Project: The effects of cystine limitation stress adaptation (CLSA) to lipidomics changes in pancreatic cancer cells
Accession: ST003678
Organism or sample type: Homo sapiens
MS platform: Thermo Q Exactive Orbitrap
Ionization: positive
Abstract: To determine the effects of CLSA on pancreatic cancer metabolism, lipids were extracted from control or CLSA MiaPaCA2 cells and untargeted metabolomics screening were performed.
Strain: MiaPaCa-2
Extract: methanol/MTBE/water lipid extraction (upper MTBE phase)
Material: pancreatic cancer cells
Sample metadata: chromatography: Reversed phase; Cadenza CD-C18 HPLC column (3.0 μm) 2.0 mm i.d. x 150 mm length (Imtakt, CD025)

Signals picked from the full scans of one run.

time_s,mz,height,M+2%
693,223.0966,3.3e5,-
695,478.3016,1.5e6,-
695,316.2120,1.4e6,-
695,484.1638,1.2e6,-
695,486.1613,9.3e5,-
695,465.3256,3.9e5,-
695,152.1071,3.5e5,-
695,195.1858,3.3e5,-
699,420.2963,2.1e6,-
699,336.2381,1.1e6,-
699,276.2171,8.7e5,-
699,550.3228,6.1e5,-
699,552.3383,5.3e5,-
700,367.3362,1.7e6,-
700,518.3330,8.2e5,-
700,449.2946,6.4e5,-
700,414.2489,3.6e5,-
700,486.3429,3.4e5,-
702,476.3223,2.1e6,-
702,439.4625,9.8e5,-
702,464.3874,7.7e5,-
702,300.2171,6.6e5,-
702,425.4466,6.6e5,-
702,566.3538,6.2e5,-
702,552.4029,6.2e5,-
702,548.3434,5.8e5,-
702,516.3171,4.9e5,-
702,316.2848,4.5e5,-
702,378.2852,4.4e5,-
702,474.3428,3.8e5,-
702,496.3122,3.7e5,-
702,332.2796,3.3e5,-
705,338.2842,3.0e6,-
705,364.2331,2.4e6,-
705,350.2538,2.2e6,-
705,338.3418,1.9e6,-
705,476.2860,9.3e5,-
705,394.2803,4.3e5,-
705,352.2331,4.0e5,-
705,422.3265,3.8e5,-
